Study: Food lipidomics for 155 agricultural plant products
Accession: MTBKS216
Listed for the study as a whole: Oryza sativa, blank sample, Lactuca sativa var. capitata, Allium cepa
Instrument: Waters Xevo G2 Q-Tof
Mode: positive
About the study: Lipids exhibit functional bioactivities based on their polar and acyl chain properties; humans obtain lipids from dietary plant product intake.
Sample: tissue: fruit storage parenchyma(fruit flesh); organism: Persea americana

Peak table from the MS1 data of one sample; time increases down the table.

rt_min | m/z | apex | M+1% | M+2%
9.57 | 888.776 | 4.3e2 | - | -
9.61 | 171.150 | 5.9e2 | - | -
9.64 | 930.709 | 2.4e3 | - | -
9.64 | 735.674 | 2.4e3 | 68 | -
9.64 | 944.857 | 1.9e3 | - | -
9.64 | 737.699 | 7.4e2 | - | -
9.64 | 930.659 | 6.8e2 | - | -
9.64 | 1099.960 | 6.3e2 | - | -
9.64 | 1046.936 | 5.5e2 | - | -
9.64 | 825.754 | 3.3e2 | - | -
9.67 | 850.793 | 2.1e3 | - | -
9.67 | 1060.944 | 5.1e2 | - | -
9.67 | 808.741 | 3.7e2 | - | -
9.67 | 309.221 | 3.5e2 | - | -
9.67 | 127.113 | 3.5e2 | - | -
9.69 | 399.349 | 1.3e3 | - | -
9.69 | 847.744 | 9.1e2 | - | -
9.69 | 449.337 | 7.2e2 | - | -
9.69 | 1124.958 | 6.8e2 | - | -
9.69 | 953.766 | 3.7e2 | 82 | -
9.69 | 915.804 | 3.7e2 | - | -
9.69 | 962.818 | 3.1e2 | - | -
9.71 | 846.753 | 1.5e3 | - | -
9.71 | 395.363 | 9.8e2 | - | -
9.71 | 873.764 | 8.0e2 | - | -
9.71 | 986.859 | 5.6e2 | - | -
9.71 | 920.833 | 5.4e2 | - | -
9.71 | 1047.930 | 5.4e2 | - | -
9.71 | 998.883 | 5.1e2 | - | -
9.71 | 736.706 | 4.8e2 | - | -
9.71 | 195.122 | 4.6e2 | - | -
9.71 | 823.740 | 3.9e2 | - | -
9.71 | 142.126 | 3.5e2 | - | -
9.72 | 1124.980 | 6.8e2 | 60 | -
9.72 | 1000.878 | 6.7e2 | - | -
9.72 | 400.350 | 5.6e2 | - | -
9.74 | 958.869 | 1.9e3 | - | -
9.74 | 149.024 | 1.2e3 | - | -
9.74 | 735.653 | 6.5e2 | - | -
9.74 | 718.524 | 5.0e2 | - | -
9.75 | 822.760 | 9.1e2 | - | -
9.75 | 199.169 | 5.0e2 | - | -
9.75 | 102.092 | 4.5e2 | - | -
9.75 | 156.139 | 3.8e2 | - | -
9.75 | 811.759 | 3.5e2 | - | -
9.76 | 735.682 | 5.4e2 | - | -
9.76 | 182.189 | 4.3e2 | - | -
9.76 | 969.856 | 3.7e2 | - | -
9.77 | 279.161 | 7.7e2 | - | -
9.77 | 338.342 | 3.4e2 | - | -
9.78 | 111.094 | 6.2e2 | - | -
9.78 | 866.818 | 4.7e2 | - | -
9.78 | 710.660 | 4.0e2 | - | -
9.79 | 968.866 | 4.5e2 | - | -
9.79 | 517.288 | 4.4e2 | - | -
9.79 | 226.183 | 3.4e2 | - | -
9.80 | 892.827 | 2.7e3 | 72 | -
9.80 | 850.792 | 1.6e3 | - | -
9.80 | 413.266 | 5.2e2 | - | -
9.80 | 848.755 | 2.0e3 | - | -
9.80 | 945.871 | 7.0e2 | 59 | -
9.80 | 881.752 | 4.7e2 | - | -
9.80 | 179.070 | 3.4e2 | - | -
9.81 | 709.673 | 1.2e3 | - | -
9.81 | 972.865 | 8.0e2 | - | -
9.81 | 749.681 | 5.6e2 | - | -
9.81 | 444.410 | 4.8e2 | - | -
9.81 | 961.896 | 4.8e2 | - | -
9.81 | 794.708 | 3.4e2 | - | -
9.81 | 293.183 | 3.1e2 | - | -
9.81 | 409.383 | 2.9e3 | - | -
9.81 | 750.691 | 7.7e2 | - | -
9.81 | 900.800 | 7.7e2 | - | -
9.81 | 894.849 | 7.6e2 | - | -
9.81 | 822.748 | 6.7e2 | 67 | 103
9.81 | 961.815 | 5.3e2 | - | -
9.81 | 504.323 | 4.0e2 | - | -
9.81 | 139.047 | 3.5e2 | - | -
9.81 | 199.176 | 3.3e2 | - | -
9.81 | 147.933 | 1.8e3 | - | -
9.81 | 932.866 | 1.0e3 | - | -
9.81 | 960.879 | 1.0e3 | - | -
9.81 | 450.365 | 6.1e2 | - | -
9.81 | 749.694 | 5.8e2 | - | -
9.81 | 810.744 | 3.5e2 | - | -
9.81 | 195.124 | 3.5e2 | - | -
9.81 | 371.098 | 3.4e2 | - | -
9.82 | 848.767 | 2.5e3 | - | -
9.82 | 399.344 | 2.0e3 | 29 | -
9.82 | 846.764 | 9.6e2 | - | -
9.82 | 477.365 | 9.3e2 | - | -
9.82 | 695.664 | 5.0e2 | - | -
9.82 | 371.318 | 4.9e2 | - | -
9.82 | 116.107 | 4.5e2 | - | -
9.82 | 838.764 | 4.1e2 | - | -
9.82 | 709.665 | 1.2e3 | - | -
9.82 | 103.113 | 8.6e2 | - | -
9.82 | 998.896 | 8.4e2 | - | -
9.82 | 410.374 | 4.2e2 | - | -
9.82 | 692.636 | 3.4e2 | - | -
9.83 | 923.798 | 1.1e3 | - | -
9.83 | 149.023 | 9.0e2 | - | -
9.83 | 433.289 | 6.2e2 | - | -
9.83 | 433.337 | 5.8e2 | - | -
9.83 | 880.801 | 5.7e2 | - | -
9.84 | 958.856 | 2.0e3 | - | -
9.84 | 1074.958 | 1.7e3 | 72 | -
9.84 | 392.287 | 1.6e3 | - | -
9.84 | 111.093 | 5.3e2 | - | -
9.84 | 142.940 | 4.7e2 | - | -
9.84 | 982.878 | 4.6e2 | - | -
9.84 | 768.697 | 4.4e2 | - | -
9.84 | 958.871 | 1.9e3 | - | -
9.84 | 849.763 | 1.3e3 | - | -
9.84 | 1004.912 | 8.6e2 | - | -
9.84 | 1008.906 | 7.5e2 | - | -
9.84 | 906.823 | 6.9e2 | - | -
9.84 | 945.850 | 5.9e2 | - | -
9.84 | 898.781 | 5.0e2 | - | -
9.84 | 1101.962 | 4.8e2 | - | -
9.84 | 780.708 | 3.8e2 | - | -
9.84 | 519.303 | 3.5e2 | - | -
9.84 | 879.780 | 3.5e2 | - | -
9.84 | 338.345 | 3.4e2 | - | -
9.84 | 393.286 | 3.1e2 | - | -
9.85 | 924.807 | 4.6e2 | - | -
9.85 | 811.767 | 4.6e2 | - | -
9.85 | 444.404 | 4.5e2 | - | -
9.85 | 796.738 | 4.0e2 | - | -
9.85 | 1009.871 | 3.6e2 | - | -
9.85 | 997.881 | 7.8e2 | - | -
9.85 | 1004.929 | 6.2e2 | - | -
9.85 | 879.830 | 4.7e2 | - | -
9.85 | 808.735 | 4.2e2 | - | -
9.85 | 405.269 | 3.5e2 | - | -
9.85 | 338.339 | 3.3e2 | - | -
9.86 | 959.870 | 1.5e3 | - | -
9.86 | 917.818 | 6.8e2 | - | -
9.86 | 123.934 | 3.6e2 | - | -
9.86 | 694.640 | 9.2e2 | - | -
9.86 | 999.904 | 7.6e2 | 34 | -
9.86 | 102.092 | 5.9e2 | - | -
9.86 | 293.176 | 5.0e2 | - | -
9.86 | 971.885 | 3.5e2 | - | -
9.87 | 920.850 | 1.9e3 | - | -
9.87 | 1030.929 | 5.8e2 | - | -
9.87 | 397.386 | 4.8e2 | - | -
9.87 | 1047.912 | 3.8e2 | - | -
9.87 | 848.769 | 3.1e3 | - | -
9.87 | 820.727 | 5.7e2 | - | -
9.87 | 821.739 | 5.6e2 | - | -
9.87 | 901.802 | 5.5e2 | - | -
9.87 | 879.817 | 4.9e2 | - | -
9.87 | 433.331 | 4.8e2 | - | -
9.87 | 413.258 | 4.5e2 | - | -
9.87 | 838.777 | 3.6e2 | - | -
9.87 | 124.077 | 3.3e2 | - | -
9.87 | 961.904 | 3.3e2 | - | -
9.87 | 1006.895 | 2.6e3 | 75 | 51
9.87 | 851.775 | 1.6e3 | 43 | -
9.87 | 427.377 | 1.3e3 | 21 | -
9.87 | 171.151 | 9.3e2 | - | -
9.87 | 279.157 | 8.4e2 | - | -
9.87 | 961.817 | 6.6e2 | - | -
9.87 | 962.864 | 5.9e2 | - | -
9.87 | 750.668 | 5.2e2 | - | -
9.87 | 458.406 | 5.0e2 | - | -
9.87 | 889.796 | 4.2e2 | - | -
9.87 | 517.301 | 3.9e2 | - | -
9.87 | 384.343 | 3.7e2 | - | -
9.88 | 399.349 | 1.9e3 | - | -
9.88 | 683.644 | 1.0e3 | - | -
9.88 | 1031.916 | 6.8e2 | - | -
9.88 | 416.368 | 6.4e2 | - | -
9.88 | 400.344 | 6.3e2 | - | -
9.88 | 171.146 | 6.1e2 | - | -
9.88 | 450.349 | 4.2e2 | - | -
9.88 | 874.782 | 3.1e3 | - | -
9.88 | 878.805 | 1.5e3 | - | -
9.88 | 849.772 | 1.5e3 | - | -
9.88 | 903.810 | 1.2e3 | - | -
9.88 | 960.886 | 7.7e2 | - | -
9.88 | 697.660 | 6.5e2 | - | -
9.89 | 228.196 | 1.8e3 | - | -
9.89 | 848.736 | 1.1e3 | - | -
9.89 | 923.813 | 7.1e2 | - | -
9.89 | 251.187 | 4.8e2 | - | -
9.89 | 211.169 | 3.8e2 | - | -
9.89 | 916.827 | 3.7e2 | - | -
9.89 | 1097.765 | 3.4e2 | - | -
9.89 | 872.767 | 1.3e3 | 41 | -
9.89 | 1031.938 | 1.0e3 | - | -
9.89 | 723.673 | 7.7e2 | - | -
9.89 | 279.160 | 6.2e2 | - | -
9.89 | 1142.004 | 4.5e2 | - | -
9.89 | 796.720 | 4.1e2 | - | -
9.89 | 962.826 | 3.5e2 | - | -
9.90 | 696.668 | 8.6e2 | - | -
9.90 | 1048.928 | 5.7e2 | - | -
9.90 | 393.290 | 3.3e2 | - | -
9.90 | 891.803 | 7.1e2 | - | -
9.90 | 809.734 | 6.6e2 | - | -
9.90 | 293.169 | 9.0e2 | - | -
9.90 | 477.370 | 7.2e2 | - | -
9.90 | 413.271 | 6.6e2 | - | -
9.90 | 297.081 | 4.9e2 | - | -
9.90 | 898.792 | 3.5e2 | - | -
9.90 | 478.352 | 3.2e2 | - | -
9.91 | 384.345 | 6.0e2 | - | -
9.91 | 905.819 | 5.5e2 | - | -
9.91 | 139.040 | 5.5e2 | - | -
9.91 | 923.780 | 3.5e2 | - | -
9.91 | 852.801 | 7.0e2 | - | -
9.91 | 997.879 | 6.2e2 | - | -
9.91 | 905.855 | 5.0e2 | - | -
9.91 | 724.685 | 4.5e2 | - | -
9.91 | 416.370 | 4.3e2 | - | -
9.91 | 985.898 | 3.3e2 | - | -
9.91 | 371.102 | 3.2e2 | - | -
9.92 | 682.649 | 2.4e3 | 46 | -
9.92 | 846.761 | 1.2e3 | - | -
9.92 | 1030.934 | 1.1e3 | - | -
9.92 | 1031.954 | 8.6e2 | - | -
9.92 | 900.790 | 8.2e2 | - | -
9.92 | 517.295 | 4.9e2 | - | -
9.92 | 710.687 | 4.0e2 | - | -
9.92 | 1126.972 | 1.2e3 | - | -
9.92 | 932.884 | 7.7e2 | - | -
9.92 | 450.358 | 7.0e2 | - | -
9.92 | 750.710 | 6.3e2 | - | -
9.92 | 445.404 | 5.0e2 | - | -
9.92 | 718.550 | 3.9e2 | - | -
9.92 | 229.197 | 3.5e2 | - | -
9.93 | 228.198 | 1.9e3 | - | -
9.93 | 383.371 | 8.3e2 | - | -
9.93 | 932.850 | 8.2e2 | - | -
9.93 | 892.817 | 4.6e2 | - | -
9.93 | 950.820 | 3.9e2 | - | -
9.93 | 916.814 | 3.7e2 | - | -
9.93 | 879.803 | 3.4e2 | - | -
9.93 | 420.319 | 2.4e3 | - | -
9.93 | 190.959 | 1.7e3 | - | -
9.93 | 1102.982 | 1.7e3 | - | -
9.93 | 129.104 | 1.3e3 | - | -
9.93 | 166.960 | 3.4e2 | - | -
9.93 | 1032.934 | 3.3e2 | - | -
9.94 | 847.754 | 7.0e2 | - | -
9.94 | 724.670 | 6.8e2 | - | -
9.94 | 1142.997 | 6.7e2 | - | -
9.94 | 449.339 | 6.6e2 | - | -
9.94 | 691.636 | 4.5e2 | - | -
9.94 | 881.749 | 3.5e2 | - | -
9.94 | 1143.041 | 3.2e2 | - | -
9.94 | 850.780 | 2.6e3 | 63 | -
9.94 | 875.784 | 1.5e3 | - | -
9.94 | 1127.976 | 1.0e3 | - | -
9.94 | 749.689 | 1.0e3 | - | -
9.94 | 917.829 | 4.8e2 | - | -
9.94 | 1106.962 | 4.0e2 | - | -
9.94 | 849.758 | 1.3e3 | - | -
9.94 | 683.663 | 8.7e2 | - | -
9.94 | 103.112 | 6.7e2 | - | -
9.94 | 1105.927 | 6.0e2 | - | -
9.94 | 383.350 | 5.6e2 | - | -
9.94 | 116.109 | 5.2e2 | - | -
9.94 | 226.188 | 3.5e2 | - | -
9.95 | 171.148 | 1.3e3 | - | -
9.95 | 846.747 | 1.1e3 | - | -
9.95 | 421.324 | 6.3e2 | - | -
9.95 | 864.793 | 3.8e2 | - | -
9.96 | 149.026 | 7.2e2 | - | -
9.96 | 450.341 | 6.2e2 | - | -
9.96 | 901.812 | 5.1e2 | - | -
9.96 | 898.780 | 3.9e2 | - | -
9.96 | 164.922 | 3.7e2 | - | -
9.96 | 808.723 | 3.3e2 | - | -
9.96 | 142.127 | 3.2e2 | - | -
9.97 | 880.829 | 1.9e3 | 50 | 22
9.97 | 750.717 | 6.2e2 | - | -
9.97 | 400.354 | 5.5e2 | - | -
9.97 | 1129.011 | 5.3e2 | - | -
9.97 | 905.839 | 5.0e2 | - | -
9.97 | 198.157 | 3.8e2 | - | -
9.97 | 485.429 | 3.6e2 | - | -
9.98 | 986.894 | 9.7e2 | - | -
9.98 | 985.888 | 8.2e2 | - | -
9.98 | 921.861 | 6.0e2 | - | -
9.98 | 163.133 | 4.0e2 | - | -
9.98 | 293.177 | 3.4e2 | - | -
9.98 | 410.385 | 6.8e2 | - | -
9.98 | 878.775 | 6.5e2 | - | -
9.98 | 852.793 | 5.8e2 | - | -
9.98 | 428.375 | 3.8e2 | - | -
9.98 | 694.635 | 3.6e2 | - | -
9.98 | 327.078 | 3.4e2 | - | -
9.98 | 504.320 | 3.3e2 | - | -
9.98 | 962.847 | 3.3e2 | - | -
9.99 | 409.381 | 1.5e3 | - | -
9.99 | 188.963 | 1.3e3 | - | -
9.99 | 149.031 | 6.6e2 | - | -
9.99 | 371.311 | 3.2e2 | - | -
10.01 | 877.805 | 1.9e3 | - | -
10.01 | 900.803 | 8.8e2 | - | -
10.01 | 102.092 | 7.9e2 | - | -
10.01 | 822.747 | 6.9e2 | - | -
10.01 | 982.859 | 5.5e2 | - | -
10.01 | 1023.918 | 4.3e2 | - | -
10.01 | 251.191 | 3.7e2 | - | -
10.02 | 911.802 | 3.4e3 | 58 | 26
10.02 | 902.800 | 1.5e3 | - | -
10.02 | 849.773 | 1.3e3 | - | -
10.02 | 880.806 | 8.9e2 | - | -
10.04 | 1126.991 | 3.5e3 | 73 | 35
10.04 | 1127.979 | 2.3e3 | 55 | -
10.04 | 982.885 | 1.1e3 | - | -
10.04 | 423.398 | 1.0e3 | - | -
10.04 | 954.786 | 9.2e2 | 43 | -
10.04 | 872.787 | 5.7e2 | - | -
10.04 | 1003.915 | 4.8e2 | - | -
10.04 | 907.744 | 4.0e2 | - | -
10.04 | 723.680 | 3.6e2 | - | -
10.05 | 1153.010 | 1.0e3 | - | -
10.05 | 990.894 | 5.3e2 | - | -
10.05 | 251.184 | 4.3e2 | - | -
10.05 | 921.833 | 3.9e2 | - | -
10.05 | 416.376 | 3.9e2 | - | -
10.05 | 182.193 | 3.2e2 | - | -
10.06 | 936.902 | 1.0e3 | - | -
10.06 | 962.891 | 6.8e2 | - | -
10.06 | 1000.924 | 5.5e2 | - | -
10.06 | 1155.012 | 4.1e2 | - | -
10.06 | 102.096 | 3.9e2 | - | -
10.08 | 953.789 | 1.6e3 | - | -
10.08 | 1002.903 | 7.7e2 | - | -
10.08 | 794.731 | 3.6e2 | - | -
10.08 | 716.519 | 3.1e2 | - | -
10.10 | 970.873 | 2.8e3 | 70 | 32
10.10 | 738.697 | 1.7e3 | - | -
10.10 | 129.102 | 1.1e3 | - | -
10.10 | 1153.988 | 1.1e3 | - | -
10.10 | 229.200 | 5.0e2 | - | -
10.10 | 782.718 | 4.7e2 | - | -
10.10 | 915.818 | 4.1e2 | - | -
10.10 | 809.737 | 4.0e2 | - | -
10.12 | 1048.932 | 9.2e2 | 57 | -
10.12 | 820.733 | 4.8e2 | - | -
10.12 | 171.131 | 4.3e2 | - | -
10.12 | 787.530 | 3.1e2 | - | -
10.14 | 737.691 | 2.0e3 | - | -
10.14 | 939.825 | 9.3e2 | - | -
10.14 | 477.375 | 7.5e2 | 42 | -
10.14 | 226.179 | 3.6e2 | - | -
10.15 | 878.798 | 5.6e2 | - | -
10.15 | 836.751 | 5.2e2 | - | -
10.15 | 449.329 | 3.2e2 | - | -
10.16 | 1056.983 | 5.8e2 | - | -
10.16 | 808.737 | 4.4e2 | - | -
10.16 | 371.319 | 3.9e2 | - | -
10.16 | 821.745 | 3.6e2 | - | -
10.18 | 399.345 | 1.8e3 | - | -
10.18 | 986.914 | 8.9e2 | - | -
10.18 | 128.109 | 6.5e2 | - | -
10.18 | 905.830 | 4.7e2 | - | -
10.18 | 823.742 | 4.4e2 | - | -
10.18 | 933.750 | 3.2e2 | - | -
10.19 | 877.800 | 1.7e3 | - | -
10.19 | 917.822 | 3.8e2 | - | -
10.20 | 1076.984 | 1.7e3 | - | -
10.20 | 903.819 | 1.1e3 | - | -
10.20 | 980.805 | 6.0e2 | - | -
10.20 | 794.713 | 4.5e2 | - | -
10.20 | 690.511 | 4.2e2 | - | -
10.20 | 421.317 | 3.6e2 | - | -
10.21 | 965.843 | 5.2e2 | - | -
10.21 | 796.734 | 4.5e2 | - | -
10.21 | 433.332 | 4.5e2 | - | -
10.21 | 504.319 | 4.0e2 | - | -
10.21 | 416.377 | 3.9e2 | - | -
10.21 | 450.345 | 3.9e2 | - | -
10.22 | 999.902 | 3.0e3 | 92 | -
10.22 | 1077.970 | 1.2e3 | - | -
10.22 | 846.748 | 5.4e2 | - | -
10.22 | 449.339 | 5.0e2 | - | -
10.22 | 987.895 | 4.6e2 | - | -
10.22 | 309.232 | 3.3e2 | - | -
10.22 | 142.936 | 3.1e2 | - | -
10.23 | 824.764 | 4.5e2 | - | -
10.23 | 517.315 | 3.7e2 | - | -
10.23 | 973.919 | 3.1e2 | - | -
10.24 | 963.835 | 3.1e3 | - | -
10.24 | 519.287 | 5.7e2 | - | -
10.25 | 1077.987 | 6.1e2 | 96 | -
10.25 | 477.360 | 4.3e2 | - | -
10.25 | 444.410 | 4.1e2 | - | -
10.25 | 400.341 | 3.7e2 | - | -
10.26 | 1107.934 | 1.0e3 | - | -
10.26 | 1130.007 | 8.9e2 | - | -
10.26 | 111.094 | 7.1e2 | - | -
10.26 | 139.044 | 4.8e2 | - | -
10.26 | 405.255 | 3.8e2 | - | -
